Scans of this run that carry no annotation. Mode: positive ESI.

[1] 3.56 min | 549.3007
strong (>30%): 124.0820 130.9436 131.0760 149.0951 165.1710 166.0929 177.1160 210.1175 241.1368 252.1652 254.1405 320.6753 321.1815 323.2282 339.1721 349.1614 355.0273 357.1188 375.0694 386.1644 403.2541 476.1807 479.1250 483.2806 505.3075 519.0013 526.0016 526.9970 527.3077 529.4758 539.3569 540.6378 546.8405 546.9347 547.3342
medium (5-30%): 530.2133

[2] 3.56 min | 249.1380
strong (>30%): 92.0296 117.0732 189.0165 191.0298 211.0357 215.7885 232.0832
medium (5-30%): 216.8245

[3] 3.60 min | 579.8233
strong (>30%): 127.9306 174.9899 194.0036 261.1322 281.1591 293.0811 339.1231 339.7113 351.2806 355.2263 369.0360 372.1888 481.3407 486.1857 503.2607 519.2194 522.9578 527.1299 527.3173 541.2677 542.0828 559.2947 563.2548 569.3425 570.3183 571.3276 571.8287 572.3303 577.3598 577.8372 577.8717

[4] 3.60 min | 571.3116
strong (>30%): 99.0477 130.9619 175.0952 186.1278 221.1445 232.1332 237.1398 254.1407 258.8125 261.0872 261.1129 265.1768 295.7170 297.1519 320.1876 329.1981 342.1939 349.9393 357.1530 384.2393 392.1787 394.0883 394.2148 468.8709 489.2223 496.2854 507.3088 526.9974 554.2659 555.3487 561.8766 568.8543 568.9221 568.9932 569.3497

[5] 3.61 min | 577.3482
strong (>30%): 93.0364 207.0598 209.0887 291.0951 308.1118 309.1081 324.0626 346.1342 352.1576 361.1995 370.1401 421.2285 428.1424 438.2354 454.9038 493.5275 515.5938 519.2330 523.2491 546.8235 568.8318 568.8698 569.3588 569.6152 571.3358 572.3398 575.2880 575.4813

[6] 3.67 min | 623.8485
strong (>30%): 131.0690 132.1099 133.0860 144.0795 187.0793 243.1157 272.0714 274.7101 287.1432 293.2141 298.1207 340.1738 353.2191 411.9442 423.2363 447.1618 529.2979 541.2123 551.5569 576.3459 583.2889 587.3040 611.3241 615.8441 620.6088 621.1443 621.3694 621.4026 621.8981 622.0150 622.3435

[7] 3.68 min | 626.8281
strong (>30%): 133.0883 177.1101 287.0994 288.0273 441.1577 595.5501 623.8742 624.3704 624.8297
medium (5-30%): 143.0448 168.1046 209.1151 264.0343 265.1478 267.0760 286.1292 308.1643 316.1095 363.1917 375.2086 391.1746 397.2511 410.1448 419.7515 439.0774 441.7919 442.1556 507.3046 507.8246 535.1603 539.6857 555.2082 567.9260 582.3377 604.3530 624.8858

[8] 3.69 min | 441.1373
strong (>30%): 125.9957 146.0952 175.1322 177.1171 188.0986 191.7761 206.7794 226.1080 254.1439 258.1471 258.9438 264.7753 265.1089 265.1608 281.1058 291.1223 310.1201 316.0742 317.7355 339.1212 346.0454 354.2333 357.0779 379.1157 390.2031 394.1024 401.2032 421.7453 423.8834 438.2422 438.8940 439.1233 439.1591 439.1859 439.5112

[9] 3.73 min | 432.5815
strong (>30%): 102.0727 102.9975 123.0844 131.0029 133.0870 144.0794 146.0928 155.1011 167.8904 173.1129 176.1632 177.1152 199.1256 211.1400 221.1369 222.1399 241.8204 243.1590 276.1532 279.1340 282.1308 289.8809 298.1068 315.0383 325.9998 337.1452 341.0109 353.2376 361.1844 412.1864 413.2132 414.1683 417.2504 424.0963 429.1393 430.3109

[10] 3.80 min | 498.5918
strong (>30%): 221.1209 477.2805 491.2749 496.9496
medium (5-30%): 148.0523 155.1026 156.0730 177.1120 188.1013 243.1467 271.1139 276.1584 279.8194 337.2257 355.2190 463.9204 470.1258 491.9649 492.5865 495.3197

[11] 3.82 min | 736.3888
strong (>30%): 79.0164 132.1191 133.0884 137.0637 146.1001 160.1893 203.0593 255.7899 305.1676 317.7711 321.2462 331.1262 373.1148 392.1790 413.1447 477.9070 494.8904 495.2579 513.9463 518.6033 544.1655 560.6702 564.1388 577.3068 583.4189 617.0746 629.5743 656.2693 658.8564 675.0493 676.6530 679.0309 681.9067 733.3721 733.9052 733.9351

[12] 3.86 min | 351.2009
strong (>30%): 147.0952 193.9954 210.0717 211.1286 220.0866 239.1729 246.1847 247.2193 257.0327 267.1444 271.1271 293.1734 295.0640 295.1358 299.2007 319.9850 334.1997 335.1244 349.1598 349.1981 349.2438
medium (5-30%): 175.1086 194.1784 253.1743 293.0576 324.2313 329.3140 332.1802

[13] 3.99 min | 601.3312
strong (>30%): 162.0787 179.0780 182.0567 203.0764 254.1397 287.1671 295.6968 296.1863 313.1379 314.8692 323.1001 331.1221 331.1889 336.8643 366.1027 385.1258 418.1634 454.9383 521.4806 528.5021 528.6210 540.8240 556.0202 565.9886 578.6801 585.0449 585.3771 598.3533 598.7017 599.0815 599.3299 599.4468 599.6526 599.6687 599.6849 601.3354

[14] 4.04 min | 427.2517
strong (>30%): 130.0414 133.1434 175.0822 189.0468 201.1103 211.1083 228.1353 269.3377 291.1971 298.1139 300.0789 321.2248 333.3743 343.1052 355.2378 370.1839 384.1537 386.1220 389.9870 390.2661 391.2298 395.2429 401.3069 424.1990 424.2769 425.2488 425.2899
medium (5-30%): 80.9650 192.0105 394.6576

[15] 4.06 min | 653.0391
strong (>30%): 124.0799 143.0495 146.1012 151.0796 165.0893 177.1139 193.0735 221.1416 243.1529 265.1575 309.2202 321.0821 340.1260 344.0346 353.2153 364.1973 411.9200 415.2667 451.1133 507.1656 511.7829 516.1318 533.3067 562.2968 618.3900 619.3751 624.7053 636.7192 650.3656 650.7019 651.0746 651.2471 651.3865

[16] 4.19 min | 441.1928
strong (>30%): 168.8723 197.0622 208.0754 224.0042 233.1707 238.9951 275.1301 287.1374 287.8864 292.6838 294.0334 294.1222 295.1811 301.1805 315.7993 319.9609 323.1009 327.1122 339.2103 349.9368 365.0991 372.2669 387.2892 407.2336 408.1618 408.2703 415.1342 422.1985 427.2180 430.1473 438.2036 439.2318 439.3332
medium (5-30%): 432.7182 435.5293

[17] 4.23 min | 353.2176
strong (>30%): 126.1032 173.9364 177.1238 238.7427 239.9803 278.2047 314.2097 321.2148 335.2270 351.1809 351.2160 351.2877
medium (5-30%): 130.0213 318.1727 342.1888

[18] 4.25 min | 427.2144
strong (>30%): 123.9893 137.0943 147.0882 329.0294 345.6540 366.9643 402.3769 425.2102 425.2534
medium (5-30%): 95.0901 173.0767 219.0786 227.1240 227.7753 228.1178 243.1349 267.2653 269.1848 307.0448 324.8628 333.1789 333.2261 336.2260 337.1863 355.0586 365.1824 365.2737 383.2231 402.1414 403.2036 411.2266 423.3274 425.3063

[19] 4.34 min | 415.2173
strong (>30%): 105.0720 115.0607 117.0456 128.8463 144.1109 151.0384 163.0786 167.0705 171.0993 172.9380 175.0920 181.0523 189.1157 191.0718 202.1194 203.0654 217.0803 223.0668 227.1268 253.1495 263.0852 289.2248 326.2236 357.2743 359.2593 364.9771 394.2357 395.2715 397.2254 398.2284 399.2416 412.3486 413.1763 413.2687 413.3236 413.6797

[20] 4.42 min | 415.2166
strong (>30%): 112.8854 116.8993 155.0707 171.1085 173.0636 191.0691 193.1154 197.2185 221.1333 222.7549 223.9265 226.1564 227.1320 253.0608 264.1060 325.0960 345.0845 353.2985 368.0553 388.2804 397.2347 410.1902 413.2144 413.2707
medium (5-30%): 152.8855 264.1385 282.1718

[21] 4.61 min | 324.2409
strong (>30%): 103.0929 121.1039 123.1158 142.0831 193.1240 207.0750 211.0917 236.9631 253.2163 267.2722 285.2823 286.2784 293.1778
medium (5-30%): 204.8845 205.0469 247.0542 285.8408 295.8791

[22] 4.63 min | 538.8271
strong (>30%): 111.0956 133.1072 177.1200 188.1010 199.1236 221.1362 235.0677 236.8161 243.1528 254.1399 265.1617 287.1747 309.1832 311.6932 315.1950 325.9294 327.2023 331.1919 336.4126 364.2215 386.8823 430.5232 437.2422 472.7761 474.0274 498.5161 501.0199 510.0003 527.0773 536.3221
medium (5-30%): 117.0975 325.6959 386.2328 433.9902 481.2510

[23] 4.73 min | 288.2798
strong (>30%): 100.9902 106.0882 108.0896 111.1207 123.0340 146.1220 158.1185 160.1392 169.0273 200.1158 215.0650 229.2160 230.0906 231.0181 231.1301 240.9925 242.9767 249.1979 254.0557 273.2122 285.2856 286.2952
medium (5-30%): 80.1045 142.0591 168.1437 182.0006 199.1346 204.7988 227.0281 240.2363 241.2349 251.1966 264.8795 265.2132 267.2640 271.1768

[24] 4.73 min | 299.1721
strong (>30%): 115.9182 125.0196 155.1079 178.0280 193.1458 195.1810 203.0682 238.1186 240.2352 247.1665 251.0515 257.2524 258.2501 262.8722 263.1853 263.2434 267.7437 281.0531 297.2391
medium (5-30%): 263.1497

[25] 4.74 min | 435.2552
strong (>30%): 79.0006 213.9779 223.0638 246.1414 282.2018 298.9431 331.1986 336.1822 344.0502 345.1658 360.3085 366.2289 368.7771 372.9542 373.0349 388.9119 397.2758 399.1740 401.1284 401.1922 415.2596 416.2618 417.2368 432.2461 433.2115 433.2523
medium (5-30%): 411.7715

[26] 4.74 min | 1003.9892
strong (>30%): 943.9965
medium (5-30%): 132.9876 189.0582 195.0532 261.1329 262.2144 309.1579 324.1530 337.1023 465.2426 473.1650 495.0419 539.3681 549.2007 621.3541 682.2302 690.1796 745.2281 785.2438 828.0345 834.6441 849.4147 858.2296 858.5036 864.6014 899.4084 931.0488 934.5251 945.0003 955.9068 958.6404 973.6581 999.5908 999.7858 1000.8936 1001.5106

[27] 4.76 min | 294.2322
strong (>30%): 142.1225 160.1357
medium (5-30%): 95.0881 97.0933 110.1266 123.1444 141.8671 158.8400 161.1355 220.1992 235.9744 251.0390 274.2131 277.1768 277.2227 286.1333 292.1970 292.2242 292.2718
weak (<5%): 211.8322

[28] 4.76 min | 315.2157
strong (>30%): 107.0536 131.0033 194.0041 207.0719 222.1524 230.0634 239.2350 251.1966 257.1161 257.1832 258.1350 313.3216
medium (5-30%): 115.0351 266.9954

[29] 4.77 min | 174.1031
strong (>30%): 96.9502 102.0167 120.1116 122.1044 122.1593 131.0443 138.0255 155.1079 155.9691 156.0237 157.9985 158.1211

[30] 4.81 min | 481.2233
strong (>30%): 132.1013 150.0181 152.0626 166.9977 195.0813 196.0998 204.0366 217.1568 257.0016 265.8394 272.0068 277.1573 282.1888 286.1269 292.8780 295.1641 334.9360 352.2226 375.2524 379.2062 383.7769 389.8273 393.0162 397.0742 415.0737 423.3812 464.2308 478.7834 479.2450 479.2913
medium (5-30%): 266.1510 387.2307 407.2459 441.3085 465.2819 478.2436

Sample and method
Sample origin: Homo sapiens
Instrument: maXis
Sample: clinical group: healthy; material: skin swab; extract: ethanol-water (1:1); method: electrospray ionization (positive), C18 reverse phase, maXis Impact
Dataset: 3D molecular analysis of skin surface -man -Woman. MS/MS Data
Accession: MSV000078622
